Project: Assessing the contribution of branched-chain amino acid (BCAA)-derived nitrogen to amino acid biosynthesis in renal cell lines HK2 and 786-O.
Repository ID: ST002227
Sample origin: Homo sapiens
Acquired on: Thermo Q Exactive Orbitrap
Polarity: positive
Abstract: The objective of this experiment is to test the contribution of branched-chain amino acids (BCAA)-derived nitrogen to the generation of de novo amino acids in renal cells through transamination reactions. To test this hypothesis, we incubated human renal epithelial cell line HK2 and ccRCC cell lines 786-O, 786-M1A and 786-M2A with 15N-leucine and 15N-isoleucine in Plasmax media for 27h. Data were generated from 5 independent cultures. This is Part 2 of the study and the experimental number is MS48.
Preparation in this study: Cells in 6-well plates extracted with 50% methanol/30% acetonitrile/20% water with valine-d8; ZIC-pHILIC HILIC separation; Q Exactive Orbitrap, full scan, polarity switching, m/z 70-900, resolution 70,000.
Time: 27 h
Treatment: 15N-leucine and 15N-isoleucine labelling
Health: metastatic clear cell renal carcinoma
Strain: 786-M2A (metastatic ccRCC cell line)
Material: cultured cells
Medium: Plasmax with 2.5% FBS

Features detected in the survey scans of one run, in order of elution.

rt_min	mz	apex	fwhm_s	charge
1.88	123.040	2.7e5	20	-
1.88	449.336	1.8e5	14	-
1.88	306.253	1.2e5	29	-
1.88	365.319	1.2e5	18	-
1.88	167.154	1.2e5	16	-
1.88	90.055	1.0e5	18	-
1.88	148.096	9.9e4	15	-
1.90	86.060	7.0e5	21	-
1.90	245.094	3.6e5	8	-
1.90	198.087	3.6e5	8	-
1.90	275.103	3.3e5	25	-
1.90	164.066	2.6e5	19	-
1.90	202.921	2.4e5	21	-
1.90	445.164	2.2e5	18	-
1.90	274.164	1.9e5	9	-
1.90	106.086	1.6e5	24	-
1.90	147.162	1.6e5	16	-
1.90	345.086	1.5e5	6	-
1.90	189.123	1.5e5	20	-
1.90	155.129	1.2e5	14	-
1.90	145.097	1.1e5	19	-
1.90	252.048	1.0e5	15	-
1.90	103.086	1.0e5	28	-
1.90	129.077	1.0e5	14	-
1.92	97.991	4.5e5	23	-
1.92	180.044	3.3e5	28	-
1.92	315.158	2.7e5	16	-
1.92	101.107	2.4e5	35	-
1.92	309.203	2.0e5	14	-
1.92	187.057	1.9e5	8	-
1.92	276.180	1.9e5	10	-
1.92	116.107	1.5e5	26	-
1.92	182.102	1.4e5	5	-
1.92	165.075	1.4e5	8	-
1.92	158.096	1.2e5	16	-
1.92	173.092	1.1e5	6	-
1.92	188.091	1.1e5	13	-
1.92	417.223	9.9e4	19	-
1.92	436.341	8.9e4	14	-
1.92	151.032	8.6e4	8	-
1.94	157.170	8.2e5	44	1
1.94	98.984	7.1e5	16	-
1.94	129.138	3.9e5	18	-
1.94	191.048	1.7e5	15	-
1.94	139.050	1.6e5	13	-
1.94	102.074	1.4e5	13	-
1.94	212.063	1.4e5	18	-
1.94	212.109	1.3e5	8	-
1.94	189.073	9.4e4	21	-
1.94	160.180	8.7e4	10	-
1.96	212.086	2.6e5	14	-
1.96	215.094	1.5e5	19	-
1.96	156.080	9.3e4	8	-
1.96	170.096	9.2e4	13	-
1.98	268.892	1.5e5	18	-
1.98	122.081	1.5e5	30	-
2.00	322.271	1.1e5	25	-
2.00	308.142	9.6e4	11	-
2.02	282.278	4.0e5	32	-
2.02	273.090	3.0e5	25	-
2.02	275.136	2.0e5	25	-
2.04	253.154	7.7e5	44	-
2.04	185.128	7.5e5	37	-
2.04	298.273	4.8e5	32	1
2.04	225.133	1.3e5	13	-
2.04	148.112	1.0e5	19	-
2.04	95.060	9.4e4	35	-
2.04	202.086	9.3e4	6	-
2.04	252.143	8.7e4	11	-
2.04	277.127	8.5e4	10	-
2.06	327.380	2.9e5	20	-
2.06	110.060	2.7e5	29	-
2.08	138.091	9.4e4	23	-
2.08	254.993	8.9e4	45	-
2.08	154.086	8.4e4	10	-
2.11	191.127	1.1e5	38	-
2.13	168.946	2.4e5	42	-
2.13	247.226	9.6e4	43	-
2.13	122.090	8.8e4	6	-
2.15	208.133	1.8e5	29	-
2.15	269.053	1.3e5	18	-
2.15	332.330	8.8e4	19	-
2.15	476.305	8.5e4	25	-
2.17	298.096	9.1e5	10	-
2.17	299.092	2.4e5	8	-
2.17	181.107	1.2e5	13	-
2.19	146.027	3.0e5	13	-
2.19	231.072	1.3e5	13	-
2.19	253.053	9.7e4	9	-
2.19	342.372	9.6e4	14	-
2.21	234.917	4.0e5	47	-
2.21	167.092	2.2e5	11	-
2.21	144.927	1.2e5	38	-
2.21	170.092	1.0e5	11	-
2.23	98.984	6.0e5	9	-
2.27	340.881	1.1e5	33	-
2.29	104.107	1.3e5	21	-
2.31	86.096	1.4e5	13	-
2.31	318.899	1.0e5	31	-
2.36	274.909	2.0e5	42	-
2.40	98.984	5.4e5	13	-
2.40	130.086	4.1e5	81	-
2.42	105.953	1.2e5	47	-
2.48	336.310	1.4e5	52	-
2.48	419.314	1.0e5	38	-
2.50	439.381	1.1e5	52	-
2.52	383.216	1.1e5	69	-
2.55	310.234	3.3e5	86	-
2.55	244.190	1.1e5	10	-
2.55	159.047	1.1e5	15	-
2.55	277.198	1.1e5	31	-
2.57	151.096	7.0e5	55	-
2.57	313.175	4.1e5	19	-
2.57	354.284	2.9e5	86	1
2.57	151.032	2.9e5	10	-
2.57	405.198	2.7e5	84	-
2.57	400.243	2.5e5	45	-
2.57	198.185	2.2e5	83	-
2.57	452.393	2.0e5	242	-
2.57	408.367	2.0e5	149	-
2.57	260.221	1.6e5	57	-
2.57	251.175	1.5e5	28	-
2.57	388.226	1.5e5	31	-
2.57	338.265	1.5e5	29	-
2.57	364.341	1.4e5	76	-
2.57	242.284	9.9e4	8	-
2.57	395.355	9.7e4	30	-
2.57	212.164	9.3e4	6	-
2.57	117.102	9.1e4	14	-
2.57	192.887	8.6e4	11	-
2.59	343.294	8.2e5	6	-
2.59	134.081	7.5e5	6	-
2.59	302.304	4.4e5	6	-
2.59	225.133	4.4e5	6	-
2.59	166.097	3.8e5	15	-
2.59	262.143	3.3e5	9	-
2.59	522.354	2.7e5	9	-
2.59	335.157	2.7e5	64	-
2.59	502.291	2.2e5	10	-
2.59	240.170	2.1e5	20	-
2.59	446.258	2.0e5	5	-
2.59	466.328	2.0e5	8	-
2.59	270.181	1.7e5	16	-
2.59	155.117	1.7e5	25	-
2.59	264.268	1.3e5	5	-
2.61	358.206	1.1e6	5	1
2.61	145.031	1.0e6	5	-
2.61	306.180	9.5e5	5	-
2.61	302.147	6.9e5	7	-
2.61	267.144	6.7e5	6	-
2.61	316.284	6.1e5	9	1
2.61	280.165	5.5e5	6	-
2.61	282.278	5.3e5	9	-
2.61	318.299	4.9e5	6	-
2.61	496.339	4.7e5	6	1
2.61	462.341	4.6e5	5	-
2.61	402.232	3.7e5	6	-
2.61	256.165	3.7e5	11	-
2.61	260.127	3.3e5	7	-
2.61	96.044	3.2e5	6	-
2.61	127.086	3.2e5	9	-
2.61	226.180	2.9e5	6	-
2.61	193.133	2.8e5	7	-
2.61	142.122	2.7e5	230	-
2.61	372.186	2.6e5	6	-
2.61	190.053	2.5e5	5	-
2.61	342.201	2.3e5	9	-
2.61	252.159	2.2e5	5	-
2.61	152.107	2.2e5	5	-
2.61	268.263	2.1e5	5	-
2.61	214.252	2.0e5	6	-
2.61	180.102	1.8e5	15	-
2.61	235.117	1.7e5	9	-
2.61	399.212	1.7e5	5	-
2.61	291.101	1.6e5	6	-
2.61	416.336	1.6e5	5	-
2.61	237.123	1.6e5	7	-
2.61	139.086	1.6e5	20	-
2.61	283.164	1.6e5	19	-
2.61	183.101	1.5e5	9	-
2.61	453.342	1.5e5	5	-
2.61	268.154	1.4e5	13	-
2.61	143.081	1.4e5	64	-
2.61	227.175	1.4e5	9	-
2.61	556.440	1.2e5	86	-
2.63	136.075	1.0e6	156	-
2.63	203.048	1.0e6	5	-
2.63	435.131	8.4e5	5	-
2.63	215.138	8.1e5	5	-
2.63	196.063	7.6e5	5	-
2.63	122.096	7.4e5	6	-
2.63	423.227	7.1e5	5	-
2.63	247.166	6.9e5	6	-
2.63	244.263	6.4e5	5	-
2.63	242.117	6.3e5	5	-
2.63	192.068	6.3e5	5	-
2.63	202.180	5.9e5	6	-
2.63	125.071	5.5e5	10	-
2.63	122.090	5.3e5	6	-
2.63	260.185	5.1e5	6	-
